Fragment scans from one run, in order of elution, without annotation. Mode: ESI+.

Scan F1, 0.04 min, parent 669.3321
Abundant (above 30% of base peak): 295.259 652.222. Less abundant (10-30%): 339.957 651.073. Low abundance (below 10%): 151.078 165.112 180.967 193.029 277.169 367.295 491.102 530.891 661.181.

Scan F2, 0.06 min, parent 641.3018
Abundant (above 30% of base peak): 267.229 339.951 624.144. Low abundance (below 10%): 151.134 249.185 266.318 268.046 353.036 363.237 432.218 509.792 595.346 619.786 621.565 622.469 624.859.

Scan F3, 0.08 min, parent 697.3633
Abundant (above 30% of base peak): 323.248 680.276. Less abundant (10-30%): 305.360 340.006. Low abundance (below 10%): 151.095 209.076 221.245 336.187 381.004 395.186 466.225 525.190 551.187 557.220 577.435 621.326 634.723 651.607 661.662 674.883 678.346 679.151.

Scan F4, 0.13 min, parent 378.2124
Abundant (above 30% of base peak): 97.090 99.029 113.026 115.127 123.091 360.337 361.140. Less abundant (10-30%): 79.040 85.001 95.048 101.103 111.049 157.018 248.241 275.068 289.784 297.109 315.347 319.056 333.289 342.361 343.037.

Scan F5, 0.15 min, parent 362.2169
Abundant (above 30% of base peak): 345.117. Less abundant (10-30%): 97.119 99.053 111.052 113.089 115.037 139.092 140.822 157.119 195.107 213.044 232.046 240.991 298.929 317.091 327.181 344.178. Low abundance (below 10%): 219.184 285.172 292.875 303.891 313.089.

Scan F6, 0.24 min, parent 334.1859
Abundant (above 30% of base peak): 99.073 101.083 114.974 141.027 149.065 299.162 316.085 317.096. Less abundant (10-30%): 109.111 123.117 131.031 157.064 159.114 167.068 171.179 186.986 214.984 231.101 250.255 255.024 289.266 298.044.

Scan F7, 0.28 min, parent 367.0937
Abundant (above 30% of base peak): 309.034 339.992 349.231. Low abundance (below 10%): 96.000 111.035 123.044 153.057 237.194 251.085 276.901 279.253 283.207 293.234 294.854 306.054 306.993 308.060 321.094 323.002 331.203 332.218 350.318.

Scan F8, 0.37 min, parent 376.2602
Abundant (above 30% of base peak): 313.109 331.089 359.147. Less abundant (10-30%): 99.069 157.098 169.127 246.143 294.874 341.200 358.168. Low abundance (below 10%): 97.106 123.159 125.105 183.149 199.167 211.156 213.198 271.180 273.206 285.215 293.216 302.206.

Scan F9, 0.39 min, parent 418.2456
Abundant (above 30% of base peak): 127.150 275.299 338.389 356.396 373.310 374.186 401.201 402.282. Less abundant (10-30%): 134.986 155.170 169.197 287.217 292.763 320.254 329.379 331.326 343.084 357.065 359.039 363.180 383.157 384.212.

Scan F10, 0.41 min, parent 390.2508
Abundant (above 30% of base peak): 260.276 306.253 327.230 345.197 372.157 373.161. Less abundant (10-30%): 123.083 125.043 137.139 139.099 225.169 243.996 263.098 295.254 309.208 313.272 315.056 316.228 317.001 330.328 346.329 355.177.

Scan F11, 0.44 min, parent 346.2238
Abundant (above 30% of base peak): 301.165 328.255 329.251. Less abundant (10-30%): 111.076 139.143 165.190 171.187 173.173 183.046 243.207 265.126 277.007 283.139 300.172 303.314 309.876 311.133. Low abundance (below 10%): 99.025 209.212 216.108 263.148 271.238.

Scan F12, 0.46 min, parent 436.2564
Abundant (above 30% of base peak): 391.226 418.377 419.345. Less abundant (10-30%): 97.098 98.984 111.152 123.137 214.913 246.207 273.115 282.099 295.076 306.208 334.083 373.204 376.173 378.363 393.969 401.341. Low abundance (below 10%): 253.130 348.267 374.966.

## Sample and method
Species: Homo sapiens
Instrument: LTQ Orbitrap Velos
Study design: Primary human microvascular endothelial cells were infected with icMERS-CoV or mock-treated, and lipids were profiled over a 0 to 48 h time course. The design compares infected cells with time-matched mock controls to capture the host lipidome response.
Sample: material: primary human microvascular endothelial cells; extract: MPLEx chloroform phase (lipids); time: 24 h; method: lipidomics, positive mode, HSS T3 column, LTQ Orbitrap Velos; treatment: icMERS-CoV infection
Data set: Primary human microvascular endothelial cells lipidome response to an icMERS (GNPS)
